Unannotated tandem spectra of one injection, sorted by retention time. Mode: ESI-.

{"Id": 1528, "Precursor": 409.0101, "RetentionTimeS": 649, "peak_list": [[389.2508, 100], [390.2578, 92], [407.2676, 61]]}

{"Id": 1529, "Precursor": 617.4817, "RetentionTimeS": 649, "peak_list": [[601.4510, 100], [363.1855, 99], [531.3716, 87], [532.3724, 45], [602.4553, 45], [617.4814, 25], [364.1855, 22], [141.0162, 19], [533.3781, 18], [603.4507, 16], [365.1823, 14], [116.9302, 13], [495.9066, 8]]}

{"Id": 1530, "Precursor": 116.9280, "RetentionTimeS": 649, "peak_list": [[116.9286, 100], [100.9257, 53]]}

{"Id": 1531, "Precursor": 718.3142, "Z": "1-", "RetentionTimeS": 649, "peak_list": [[312.2912, 100], [313.2953, 17], [578.2680, 2], [598.2762, 1], [322.9928, 1], [314.2988, 1], [126.9054, 1]]}

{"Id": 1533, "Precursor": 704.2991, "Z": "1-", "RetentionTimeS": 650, "peak_list": [[642.5748, 100], [312.2933, 80], [643.5798, 33], [641.5724, 22], [644.5842, 13], [126.9048, 13], [375.3912, 8], [702.5453, 7], [313.2950, 6], [645.5746, 6], [206.9941, 5]]}

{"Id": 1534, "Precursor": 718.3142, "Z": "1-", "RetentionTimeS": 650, "peak_list": [[312.2916, 100], [313.2948, 18]]}

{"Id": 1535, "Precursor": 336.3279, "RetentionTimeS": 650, "peak_list": [[336.3269, 100]]}

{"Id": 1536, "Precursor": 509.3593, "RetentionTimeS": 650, "peak_list": [[363.1827, 100]]}

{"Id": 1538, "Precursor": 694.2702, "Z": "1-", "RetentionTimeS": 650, "peak_list": [[126.9061, 100], [677.4573, 81]]}

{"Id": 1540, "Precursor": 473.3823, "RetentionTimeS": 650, "peak_list": [[473.3861, 100], [219.0880, 15], [457.3604, 15], [126.9057, 8], [387.2757, 6], [458.3475, 4]]}

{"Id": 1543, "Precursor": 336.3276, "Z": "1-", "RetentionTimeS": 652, "peak_list": [[336.3273, 100], [320.3008, 3]]}

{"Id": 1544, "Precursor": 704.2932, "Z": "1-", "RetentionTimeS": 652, "peak_list": [[642.5769, 100], [312.2916, 71], [643.5739, 48], [641.5704, 15], [644.5659, 10], [644.5864, 9], [642.5382, 9], [313.2893, 8], [126.9055, 8], [515.2757, 6]]}

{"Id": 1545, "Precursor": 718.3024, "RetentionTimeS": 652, "peak_list": [[312.2917, 100], [313.2950, 23], [578.2653, 3], [282.9843, 2], [314.2942, 2], [514.2711, 1]]}

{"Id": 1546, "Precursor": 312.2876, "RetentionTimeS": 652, "peak_list": [[312.2903, 100], [264.2719, 47], [274.8768, 18], [266.2864, 11], [265.2737, 11], [275.8781, 10], [221.0661, 7]]}

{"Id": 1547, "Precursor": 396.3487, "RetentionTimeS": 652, "peak_list": [[336.3269, 100]]}

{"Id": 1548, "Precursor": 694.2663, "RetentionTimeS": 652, "peak_list": [[126.9044, 100]]}

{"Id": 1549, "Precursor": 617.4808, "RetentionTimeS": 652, "peak_list": [[363.1850, 100], [531.3734, 73], [601.4531, 66], [602.4550, 43], [364.1857, 21], [532.3737, 20], [603.4493, 16], [617.4818, 16], [533.3738, 16], [365.1895, 12], [601.3966, 8], [143.1099, 7]]}

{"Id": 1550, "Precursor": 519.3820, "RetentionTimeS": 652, "peak_list": [[473.3841, 100], [474.3873, 47], [475.3864, 12], [219.0901, 6]]}

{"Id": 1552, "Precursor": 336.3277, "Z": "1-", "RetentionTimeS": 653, "peak_list": [[336.3280, 100]]}

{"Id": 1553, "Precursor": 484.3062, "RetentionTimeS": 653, "peak_list": [[312.2917, 100]]}

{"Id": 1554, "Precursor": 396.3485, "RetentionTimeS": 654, "peak_list": [[336.3261, 100]]}

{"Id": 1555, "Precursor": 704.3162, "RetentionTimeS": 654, "peak_list": [[642.5770, 100], [312.2885, 62], [643.5717, 35], [641.5721, 23], [126.9059, 14], [312.3077, 13], [644.5618, 12], [256.2630, 11], [313.2924, 9], [644.5911, 9]]}

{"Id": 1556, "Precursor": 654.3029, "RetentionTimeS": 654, "peak_list": [[312.2912, 100], [484.3062, 41], [189.0184, 24], [313.2954, 17], [145.0282, 16], [485.3079, 10], [171.0087, 10], [115.0169, 6], [314.2941, 3], [188.9418, 2], [380.2979, 2], [495.4868, 2], [162.9819, 2], [356.3159, 2]]}

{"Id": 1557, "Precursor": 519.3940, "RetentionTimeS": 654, "peak_list": [[473.3861, 100], [474.3879, 23], [387.2774, 5]]}

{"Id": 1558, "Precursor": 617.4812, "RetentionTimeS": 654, "peak_list": [[363.1844, 100], [531.3730, 71], [601.4535, 55], [602.4523, 32], [532.3735, 19], [617.4854, 19], [126.9058, 13], [533.3710, 12], [364.1854, 11], [381.1911, 8], [603.4449, 6], [531.4304, 5]]}

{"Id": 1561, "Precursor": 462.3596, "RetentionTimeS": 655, "peak_list": [[462.3611, 100], [166.0517, 89], [184.0602, 61], [124.0392, 41], [112.0409, 41], [407.2148, 22]]}

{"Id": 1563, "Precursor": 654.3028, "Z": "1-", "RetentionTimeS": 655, "peak_list": [[312.2911, 100], [484.3066, 47], [313.2950, 28], [189.0176, 17], [145.0280, 10], [485.3111, 9], [171.0065, 6], [126.9053, 6], [115.0179, 4], [162.9841, 3], [112.9858, 3], [313.2648, 2], [340.9996, 2], [118.9941, 2]]}

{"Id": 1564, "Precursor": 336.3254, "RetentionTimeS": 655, "peak_list": [[336.3276, 100]]}

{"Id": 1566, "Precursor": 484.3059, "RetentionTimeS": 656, "peak_list": [[232.1500, 100]]}

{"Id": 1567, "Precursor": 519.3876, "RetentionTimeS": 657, "peak_list": [[473.3867, 100], [474.3865, 47], [475.3836, 23], [170.1250, 7]]}

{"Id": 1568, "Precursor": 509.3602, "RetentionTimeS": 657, "peak_list": [[103.0057, 100], [363.1863, 78]]}

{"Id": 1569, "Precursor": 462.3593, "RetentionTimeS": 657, "peak_list": [[112.0404, 100], [462.3574, 86], [184.0637, 70], [166.0531, 60]]}

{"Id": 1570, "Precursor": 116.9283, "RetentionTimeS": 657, "peak_list": [[116.9294, 100], [100.9256, 76]]}

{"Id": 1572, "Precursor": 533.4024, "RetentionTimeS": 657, "peak_list": [[473.3864, 100], [474.3886, 39], [475.3822, 8], [126.9041, 3], [219.0898, 3], [457.3543, 2]]}

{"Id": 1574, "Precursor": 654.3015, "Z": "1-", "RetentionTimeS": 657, "peak_list": [[312.2915, 100], [313.2951, 31], [484.3060, 29], [189.0185, 22], [485.3115, 13], [314.2960, 7], [145.0289, 6], [171.0059, 6], [112.9862, 5], [162.9816, 4], [356.3141, 4], [363.1823, 4], [118.9906, 4], [520.7925, 3]]}

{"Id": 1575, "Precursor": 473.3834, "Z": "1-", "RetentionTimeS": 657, "peak_list": [[473.3861, 100], [387.2761, 17], [219.0876, 16], [457.3534, 9], [126.9054, 8], [458.3552, 5], [237.1002, 4]]}

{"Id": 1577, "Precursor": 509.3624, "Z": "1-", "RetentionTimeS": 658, "peak_list": [[363.1863, 100], [433.2669, 50]]}

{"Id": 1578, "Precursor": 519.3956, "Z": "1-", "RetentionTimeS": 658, "peak_list": [[473.3859, 100], [474.3889, 18], [475.3921, 8], [387.2744, 5], [475.3757, 4], [219.0886, 4], [145.0686, 4]]}

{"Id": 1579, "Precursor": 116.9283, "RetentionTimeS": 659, "peak_list": [[116.9286, 100], [100.9257, 43]]}

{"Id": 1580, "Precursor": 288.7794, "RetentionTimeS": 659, "peak_list": [[126.9052, 100], [223.0626, 45]]}

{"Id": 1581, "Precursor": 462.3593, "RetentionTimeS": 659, "peak_list": [[166.0523, 100], [462.3588, 49], [184.0598, 40], [140.0720, 31]]}

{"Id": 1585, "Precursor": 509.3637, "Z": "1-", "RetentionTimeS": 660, "peak_list": [[433.2635, 100], [448.3459, 63]]}

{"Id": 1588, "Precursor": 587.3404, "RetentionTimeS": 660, "peak_list": [[533.3506, 100], [112.9846, 30], [535.3448, 27], [534.3590, 23], [255.2338, 22], [126.9045, 19], [114.9335, 17], [449.7798, 12]]}

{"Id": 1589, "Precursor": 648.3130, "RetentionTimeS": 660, "peak_list": [[424.3744, 100], [612.3456, 80]]}

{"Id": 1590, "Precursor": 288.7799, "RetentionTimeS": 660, "peak_list": [[126.9046, 100]]}

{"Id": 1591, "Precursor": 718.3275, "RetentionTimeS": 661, "peak_list": [[312.2914, 100], [313.2946, 20], [314.2961, 2], [578.2668, 2], [716.5953, 2], [598.2808, 1], [514.2751, 1], [680.6287, 1], [126.9052, 1], [302.9865, 1], [292.9867, 1]]}

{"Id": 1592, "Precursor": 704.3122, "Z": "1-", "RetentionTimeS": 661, "peak_list": [[642.5754, 100], [312.2921, 61], [643.5720, 39], [126.9057, 18], [313.2953, 12], [641.5744, 9], [644.5677, 8], [641.5604, 8], [644.5859, 6], [256.2411, 5], [514.2638, 5], [312.1084, 5], [702.5522, 5]]}

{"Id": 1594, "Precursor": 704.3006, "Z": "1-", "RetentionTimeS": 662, "peak_list": [[642.5754, 100], [312.2924, 65], [643.5773, 46], [312.2821, 18], [641.5725, 17], [126.9066, 10], [313.2947, 10], [702.5392, 9], [644.5682, 6], [324.2842, 5], [644.5846, 5]]}

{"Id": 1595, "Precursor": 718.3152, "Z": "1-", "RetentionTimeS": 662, "peak_list": [[312.2919, 100], [313.2939, 19], [126.9057, 2], [578.2661, 2], [314.2915, 2], [716.6033, 1], [579.2698, 1], [598.2698, 1], [674.2853, 1], [313.2712, 1], [680.6152, 1]]}

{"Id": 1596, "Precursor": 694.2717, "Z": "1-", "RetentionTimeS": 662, "peak_list": [[126.9036, 100], [677.4452, 67]]}

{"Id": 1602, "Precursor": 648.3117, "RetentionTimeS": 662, "peak_list": [[112.9860, 100], [100.0032, 88]]}

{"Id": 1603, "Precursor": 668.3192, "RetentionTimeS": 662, "peak_list": [[116.9288, 100], [126.9056, 57], [533.3535, 55], [458.2906, 28], [458.2809, 27]]}

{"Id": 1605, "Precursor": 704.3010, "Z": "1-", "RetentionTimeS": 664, "peak_list": [[642.5753, 100], [312.2903, 79], [643.5788, 61], [641.5764, 34], [644.5733, 23], [126.9048, 18], [313.2952, 17], [644.3623, 7], [253.7254, 6]]}

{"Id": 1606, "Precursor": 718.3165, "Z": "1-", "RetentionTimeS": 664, "peak_list": [[312.2916, 100], [313.2947, 21], [578.2692, 3], [314.2964, 2], [514.2749, 2], [302.9901, 1], [598.2731, 1], [312.9876, 1]]}

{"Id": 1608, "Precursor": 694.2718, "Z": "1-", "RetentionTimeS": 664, "peak_list": [[126.9048, 100]]}

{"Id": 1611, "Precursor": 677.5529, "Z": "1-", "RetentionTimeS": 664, "peak_list": [[126.9052, 100]]}

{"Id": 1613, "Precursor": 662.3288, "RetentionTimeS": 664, "peak_list": [[617.4844, 100], [601.4506, 52], [363.1877, 35], [618.4842, 33], [531.3723, 27], [279.2304, 15], [602.4552, 11], [126.9066, 9], [364.1911, 8]]}

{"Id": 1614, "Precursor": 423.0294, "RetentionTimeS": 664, "peak_list": [[365.1628, 100]]}

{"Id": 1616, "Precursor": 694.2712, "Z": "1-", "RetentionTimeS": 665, "peak_list": [[126.9041, 100], [282.2446, 55], [308.1877, 55], [677.4469, 49]]}

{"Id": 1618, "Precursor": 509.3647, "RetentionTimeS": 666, "peak_list": [[139.0410, 100], [363.1891, 74], [126.9061, 69], [178.8998, 53]]}

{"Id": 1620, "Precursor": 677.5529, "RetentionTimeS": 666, "peak_list": [[126.9056, 100]]}

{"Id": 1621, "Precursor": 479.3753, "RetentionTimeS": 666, "peak_list": [[389.2563, 100]]}

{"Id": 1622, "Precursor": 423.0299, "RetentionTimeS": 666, "peak_list": [[325.3090, 100]]}

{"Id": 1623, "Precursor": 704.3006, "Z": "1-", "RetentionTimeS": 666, "peak_list": [[642.5762, 100], [312.2918, 92], [643.5762, 56], [641.5706, 43], [644.5768, 24], [313.2963, 15], [126.9048, 12], [702.5429, 10], [578.2710, 8]]}

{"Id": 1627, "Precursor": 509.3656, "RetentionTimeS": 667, "peak_list": [[419.3550, 100], [139.0408, 84], [363.1857, 77]]}

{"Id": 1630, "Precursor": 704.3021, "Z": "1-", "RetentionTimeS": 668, "peak_list": [[642.5775, 100], [312.2921, 66], [643.5753, 33], [644.5790, 18], [641.5763, 17], [313.2977, 12], [112.9796, 9], [214.0112, 8], [256.2674, 6], [300.2521, 6], [324.2913, 5], [644.5460, 5], [126.9025, 5], [126.9081, 5]]}

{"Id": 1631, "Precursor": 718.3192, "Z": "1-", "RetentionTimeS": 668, "peak_list": [[312.2913, 100], [313.2948, 24], [578.2670, 2], [716.5953, 2], [314.3007, 1], [680.6189, 1], [126.9048, 1], [579.2585, 1]]}

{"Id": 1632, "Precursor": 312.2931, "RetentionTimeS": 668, "peak_list": [[312.2921, 100], [264.2711, 39], [274.8813, 19], [266.2825, 12], [233.9225, 9]]}

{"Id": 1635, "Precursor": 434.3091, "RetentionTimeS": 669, "peak_list": [[126.0318, 100]]}

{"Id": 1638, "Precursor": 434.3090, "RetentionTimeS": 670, "peak_list": [[312.2907, 100], [337.3115, 73], [233.8060, 69]]}

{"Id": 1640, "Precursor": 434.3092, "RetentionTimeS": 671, "peak_list": [[312.2914, 100], [126.9050, 72], [417.2767, 62]]}

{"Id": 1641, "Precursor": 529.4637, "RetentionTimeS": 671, "peak_list": [[529.4615, 100], [528.4429, 17]]}

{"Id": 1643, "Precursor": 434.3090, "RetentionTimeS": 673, "peak_list": [[338.3190, 100], [337.3141, 88]]}

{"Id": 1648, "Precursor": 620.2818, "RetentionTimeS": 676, "peak_list": [[126.9056, 100], [532.3730, 27], [364.1894, 19], [533.3729, 17], [620.2785, 15], [620.2851, 15], [602.4468, 15], [618.4819, 12], [166.0510, 9], [365.1899, 9], [618.4645, 8]]}

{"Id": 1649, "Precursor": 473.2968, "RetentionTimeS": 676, "peak_list": [[219.0881, 100], [458.3640, 73]]}

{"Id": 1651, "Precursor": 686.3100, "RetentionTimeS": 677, "peak_list": [[641.5770, 100], [642.5802, 34], [312.2896, 30], [130.9435, 19]]}

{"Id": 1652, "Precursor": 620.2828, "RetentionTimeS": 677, "peak_list": [[126.9056, 100], [620.2818, 19], [166.0517, 18], [532.3729, 17], [602.4583, 15], [364.1857, 10], [533.3658, 9], [363.1840, 8], [365.1882, 8], [493.3685, 7], [618.4580, 7], [535.3599, 6], [603.4584, 6]]}

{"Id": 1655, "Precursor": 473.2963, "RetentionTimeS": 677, "peak_list": [[219.0890, 100], [445.3245, 50]]}

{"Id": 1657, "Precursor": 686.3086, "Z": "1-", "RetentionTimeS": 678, "peak_list": [[641.5728, 100], [312.2910, 44], [642.5759, 38], [126.9053, 31]]}

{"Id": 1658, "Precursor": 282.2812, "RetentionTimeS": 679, "peak_list": [[282.2844, 100]]}

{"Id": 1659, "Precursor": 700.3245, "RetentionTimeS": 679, "peak_list": [[641.5729, 100], [312.2911, 60], [642.5787, 37], [456.2690, 11], [313.2968, 10], [126.9046, 8], [496.2764, 5]]}

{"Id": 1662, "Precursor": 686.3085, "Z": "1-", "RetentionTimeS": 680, "peak_list": [[641.5748, 100], [312.2865, 25], [642.5639, 18], [126.9073, 16], [642.5817, 16], [456.2693, 12], [134.8937, 12]]}

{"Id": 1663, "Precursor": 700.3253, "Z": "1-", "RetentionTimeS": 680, "peak_list": [[641.5737, 100], [312.2907, 96], [642.5748, 37], [313.2956, 18], [305.0055, 16], [516.2843, 12], [456.2731, 11], [540.2693, 10], [496.2837, 9], [496.2719, 8], [642.5305, 8], [126.9070, 8], [476.2779, 8], [186.8777, 7]]}

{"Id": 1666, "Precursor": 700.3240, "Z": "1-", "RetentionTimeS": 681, "peak_list": [[312.2900, 100], [641.5718, 100], [642.5729, 37], [476.2752, 22], [516.2853, 17], [456.2710, 15], [496.2786, 14], [126.9037, 13], [540.2722, 12], [517.2896, 11], [497.2862, 10], [264.9852, 8], [561.2836, 6]]}

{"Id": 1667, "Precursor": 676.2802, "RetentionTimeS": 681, "peak_list": [[284.2876, 100]]}

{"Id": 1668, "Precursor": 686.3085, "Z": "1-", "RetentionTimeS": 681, "peak_list": [[641.5732, 100], [312.2907, 28], [642.5761, 28], [313.2927, 19]]}

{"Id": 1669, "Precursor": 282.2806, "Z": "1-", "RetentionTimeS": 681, "peak_list": [[281.2494, 100]]}

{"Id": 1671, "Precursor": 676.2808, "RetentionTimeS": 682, "peak_list": [[126.9057, 100], [540.2675, 53], [283.2131, 41], [285.2924, 41]]}

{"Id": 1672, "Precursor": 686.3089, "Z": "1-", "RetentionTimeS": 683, "peak_list": [[641.5722, 100], [312.2906, 64], [642.5791, 41], [540.2615, 21], [313.2929, 20], [476.2766, 18]]}

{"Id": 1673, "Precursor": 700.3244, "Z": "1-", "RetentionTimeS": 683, "peak_list": [[312.2914, 100], [641.5719, 64], [313.2925, 15], [496.2800, 14], [642.5806, 12], [476.2739, 10], [456.2673, 8], [305.0041, 8], [497.2850, 8], [516.2868, 6], [264.9972, 6], [540.2736, 6], [264.9893, 6], [522.5711, 5]]}

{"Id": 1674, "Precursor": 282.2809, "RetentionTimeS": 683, "peak_list": [[282.2779, 100]]}

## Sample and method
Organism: Asparagopsis taxiformis
Mass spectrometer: Bruker timsTOF
Time: Summer
Sampling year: 2022
Material: gametophyte thalli
Sample: fractiontype: D'; sample source: sample; chromatography: Reversed phase; Phenomenex Kinetex C18 (50 x 2.1mm,1.7um)
Study: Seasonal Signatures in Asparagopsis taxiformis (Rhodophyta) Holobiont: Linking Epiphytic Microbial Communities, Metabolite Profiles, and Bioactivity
